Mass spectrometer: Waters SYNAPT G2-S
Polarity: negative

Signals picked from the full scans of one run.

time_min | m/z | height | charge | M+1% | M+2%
9.87 | 442.801 | 5.9e2 | - | - | -
9.87 | 808.818 | 4.9e2 | - | - | -
9.87 | 730.802 | 4.9e2 | - | - | -
9.87 | 646.758 | 4.9e2 | - | - | -
9.87 | 416.798 | 3.8e2 | - | - | -
9.87 | 788.671 | 3.7e2 | - | - | -
9.87 | 652.774 | 3.6e2 | - | - | -
9.87 | 374.818 | 3.5e2 | - | - | -
9.87 | 614.814 | 3.5e2 | - | - | -
9.87 | 146.922 | 3.4e2 | - | - | -
9.87 | 307.820 | 3.3e2 | - | - | -
9.87 | 816.687 | 3.1e2 | - | - | -
9.87 | 470.889 | 3.0e2 | - | - | -
9.87 | 198.864 | 2.7e2 | - | - | -
9.87 | 724.857 | 2.7e2 | - | - | -
9.87 | 432.854 | 2.5e2 | - | - | -
9.87 | 784.733 | 2.0e2 | - | - | -
9.95 | 426.828 | 8.1e2 | - | - | -
9.95 | 458.771 | 3.8e2 | - | - | -
9.95 | 406.844 | 3.5e2 | - | - | -
9.95 | 469.892 | 2.8e2 | - | - | -
9.95 | 322.791 | 2.8e2 | - | - | -
9.95 | 179.056 | 2.5e2 | - | - | -
9.95 | 254.808 | 2.4e2 | - | - | -
10.00 | 206.897 | 1.1e3 | - | - | -
10.00 | 442.888 | 8.1e2 | - | - | -
10.00 | 102.932 | 6.6e2 | - | - | -
10.00 | 201.858 | 6.2e2 | - | - | -
10.00 | 170.944 | 6.1e2 | - | - | -
10.00 | 312.833 | 5.9e2 | - | - | -
10.00 | 698.774 | 5.1e2 | - | - | -
10.00 | 730.721 | 4.7e2 | - | - | -
10.00 | 364.857 | 3.9e2 | - | - | -
10.00 | 236.840 | 3.6e2 | - | - | -
10.00 | 328.807 | 3.6e2 | - | - | -
10.00 | 706.797 | 3.5e2 | - | - | -
10.00 | 799.692 | 2.8e2 | - | - | -
10.00 | 762.666 | 2.3e2 | - | - | -
10.00 | 796.702 | 2.1e2 | - | - | -
10.06 | 338.204 | 4.8e2 | - | - | -
10.06 | 712.737 | 3.4e2 | - | - | -
10.06 | 239.066 | 2.9e2 | - | - | -
10.14 | 128.928 | 1.1e3 | - | - | -
10.14 | 510.786 | 6.5e2 | - | - | -
10.14 | 272.881 | 4.5e2 | - | - | -
10.14 | 142.929 | 4.3e2 | - | - | -
10.14 | 195.905 | 4.1e2 | - | - | -
10.14 | 606.857 | 2.0e2 | - | - | -
10.20 | 212.909 | 9.1e2 | - | - | -
10.20 | 348.881 | 8.8e2 | - | - | -
10.20 | 433.182 | 4.4e2 | - | - | -
10.20 | 236.959 | 3.3e2 | - | - | -
10.20 | 668.751 | 2.8e2 | - | - | -
10.20 | 800.700 | 2.1e2 | - | - | -
10.28 | 280.897 | 6.3e2 | - | - | -
10.28 | 101.941 | 3.0e2 | - | - | -
10.28 | 294.179 | 2.7e2 | - | - | -
10.28 | 263.959 | 2.2e2 | - | - | -
10.28 | 137.892 | 1.6e2 | - | - | -
10.34 | 101.934 | 1.2e3 | - | - | -
10.34 | 612.803 | 5.1e2 | - | - | -
10.34 | 135.894 | 4.8e2 | - | - | -
10.34 | 366.139 | 2.1e2 | - | - | -
10.34 | 458.763 | 1.6e2 | - | - | -
10.34 | 313.834 | 1.6e2 | - | - | -
10.42 | 788.752 | 8.8e2 | - | - | -
10.42 | 500.827 | 7.4e2 | - | - | -
10.42 | 295.156 | 5.4e2 | - | - | -
10.42 | 516.799 | 3.8e2 | - | - | -
10.42 | 296.869 | 3.6e2 | - | - | -
10.42 | 736.727 | 3.4e2 | - | - | -
10.42 | 469.104 | 2.7e2 | - | - | -
10.42 | 433.055 | 2.4e2 | - | - | -
10.42 | 220.953 | 2.3e2 | - | - | -
10.42 | 349.882 | 1.3e2 | - | - | -
10.47 | 238.813 | 4.0e2 | - | - | -
10.47 | 537.879 | 2.9e2 | - | - | -
10.47 | 830.649 | 2.8e2 | - | - | -
10.47 | 303.197 | 2.7e2 | - | - | -
10.47 | 228.903 | 1.8e2 | - | - | -
10.53 | 365.135 | 9.6e2 | - | - | -
10.53 | 830.732 | 4.2e2 | - | - | -
10.53 | 782.726 | 4.1e2 | - | - | -
10.53 | 644.750 | 2.1e2 | - | - | -
10.61 | 510.872 | 4.9e2 | - | - | -
10.61 | 338.860 | 3.2e2 | - | - | -
10.61 | 825.794 | 2.7e2 | - | - | -
10.61 | 586.788 | 1.7e2 | - | - | -
10.67 | 263.958 | 2.5e2 | - | - | -
10.67 | 798.793 | 2.3e2 | - | - | -
10.67 | 796.689 | 2.2e2 | - | - | -
10.75 | 244.973 | 2.4e2 | - | - | -
10.80 | 416.866 | 4.8e2 | - | - | -
10.80 | 410.856 | 3.5e2 | - | - | -
10.80 | 448.815 | 2.5e2 | - | - | -
10.80 | 364.853 | 2.2e2 | - | - | -
10.80 | 254.808 | 1.3e2 | - | - | -
10.88 | 757.803 | 3.7e2 | - | - | -
10.88 | 706.795 | 3.7e2 | - | - | -
10.88 | 848.697 | 3.6e2 | - | - | -
10.88 | 621.841 | 2.9e2 | - | - | -
10.88 | 605.861 | 2.9e2 | - | - | -
10.88 | 537.879 | 2.7e2 | - | - | -
10.88 | 662.723 | 2.6e2 | - | - | -
10.88 | 233.971 | 2.0e2 | - | - | -
10.88 | 674.850 | 2.0e2 | - | - | -
10.88 | 198.864 | 1.7e2 | - | - | -
10.94 | 317.947 | 5.2e2 | - | - | -
10.94 | 668.742 | 3.0e2 | - | - | -
10.94 | 730.705 | 2.0e2 | - | - | -
10.94 | 311.198 | 1.7e2 | - | - | -
10.94 | 197.962 | 1.6e2 | - | - | -
11.00 | 341.193 | 6.5e2 | - | - | -
11.00 | 720.755 | 4.7e2 | - | - | -
11.00 | 842.760 | 4.1e2 | - | - | -
11.00 | 820.704 | 3.1e2 | - | - | -
11.00 | 228.884 | 2.6e2 | - | - | -
11.08 | 686.731 | 3.2e2 | - | - | -
11.08 | 764.753 | 3.1e2 | - | - | -
11.08 | 721.773 | 2.7e2 | - | - | -
11.08 | 179.054 | 2.3e2 | - | - | -
11.08 | 664.811 | 2.2e2 | - | - | -
11.08 | 646.840 | 1.8e2 | - | - | -
11.08 | 168.029 | 1.7e2 | - | - | -
11.13 | 341.202 | 4.8e2 | - | - | -
11.13 | 830.733 | 3.8e2 | - | - | -
11.13 | 256.901 | 2.5e2 | - | - | -
11.13 | 600.760 | 2.4e2 | - | - | -
11.13 | 376.901 | 2.3e2 | - | - | -
11.13 | 724.857 | 2.1e2 | - | - | -
11.13 | 682.790 | 1.4e2 | - | - | -
11.13 | 192.926 | 1.1e2 | - | - | -
11.21 | 737.737 | 2.3e2 | - | - | -
11.21 | 826.791 | 2.3e2 | - | - | -
11.21 | 448.825 | 2.1e2 | - | - | -
11.21 | 770.692 | 2.1e2 | - | - | -
11.21 | 434.851 | 1.6e2 | - | - | -
11.21 | 788.670 | 1.4e2 | - | - | -
11.27 | 584.783 | 4.3e2 | - | - | -
11.27 | 401.908 | 3.5e2 | - | - | -
11.27 | 528.843 | 3.4e2 | - | - | -
11.27 | 832.776 | 2.1e2 | - | - | -
11.27 | 265.947 | 1.6e2 | - | - | -
11.35 | 662.815 | 5.1e2 | - | - | -
11.35 | 570.818 | 4.3e2 | - | - | -
11.35 | 748.774 | 2.8e2 | - | - | -
11.35 | 128.035 | 2.5e2 | - | - | -
11.35 | 196.025 | 2.4e2 | - | - | -
11.35 | 815.759 | 2.2e2 | - | - | -
11.41 | 322.891 | 7.4e2 | - | - | -
11.41 | 626.778 | 6.3e2 | - | - | -
11.41 | 596.830 | 6.0e2 | - | - | -
11.41 | 406.847 | 3.6e2 | - | - | -
11.41 | 816.757 | 3.2e2 | - | - | -
11.41 | 553.849 | 3.1e2 | - | - | -
11.41 | 606.863 | 2.3e2 | - | - | -
11.41 | 136.862 | 1.6e2 | - | - | -
11.41 | 142.995 | 1.4e2 | - | - | -
11.46 | 789.746 | 3.5e2 | - | - | -
11.46 | 832.722 | 2.8e2 | - | - | -
11.46 | 831.732 | 2.3e2 | - | - | -
11.54 | 790.749 | 5.1e2 | - | - | -
11.54 | 141.923 | 4.5e2 | - | - | -
11.54 | 848.709 | 3.9e2 | - | - | -
11.54 | 283.107 | 3.1e2 | - | - | -
11.54 | 132.900 | 2.6e2 | - | - | -
11.54 | 233.970 | 2.5e2 | - | - | -
11.60 | 824.701 | 2.8e2 | - | - | -
11.60 | 422.821 | 2.6e2 | - | - | -
11.60 | 353.211 | 2.1e2 | - | - | -
11.60 | 724.763 | 1.5e2 | - | - | -
11.68 | 804.732 | 6.8e2 | - | - | -
11.68 | 764.744 | 4.2e2 | - | - | -
11.68 | 553.858 | 3.0e2 | - | - | -
11.68 | 602.772 | 2.9e2 | - | - | -
11.68 | 714.740 | 2.6e2 | - | - | -
11.68 | 797.739 | 2.6e2 | - | - | -
11.74 | 489.268 | 5.9e2 | - | - | -
11.74 | 350.889 | 4.0e2 | - | - | -
11.74 | 460.857 | 3.9e2 | - | - | -
11.74 | 266.930 | 3.5e2 | - | - | -
11.74 | 808.822 | 3.0e2 | - | - | -
11.74 | 408.845 | 2.9e2 | - | - | -
11.74 | 296.870 | 2.0e2 | - | - | -
11.74 | 129.928 | 1.3e2 | - | - | -
11.82 | 605.868 | 2.1e2 | - | - | -
11.82 | 195.063 | 1.8e2 | - | - | -
11.82 | 206.897 | 1.6e2 | - | - | -
11.87 | 516.804 | 4.6e2 | - | - | -
11.87 | 798.701 | 3.0e2 | - | - | -
11.87 | 600.767 | 2.9e2 | - | - | -
11.87 | 754.718 | 2.0e2 | - | - | -
11.87 | 670.745 | 1.6e2 | - | - | -
11.93 | 381.226 | 8.7e2 | - | - | -
11.93 | 712.738 | 4.4e2 | - | - | -
11.93 | 574.771 | 2.2e2 | - | - | -
11.93 | 114.990 | 1.8e2 | - | - | -
12.01 | 213.014 | 8.7e2 | - | - | -
12.01 | 790.751 | 7.2e2 | - | - | -
12.01 | 280.908 | 4.8e2 | - | - | -
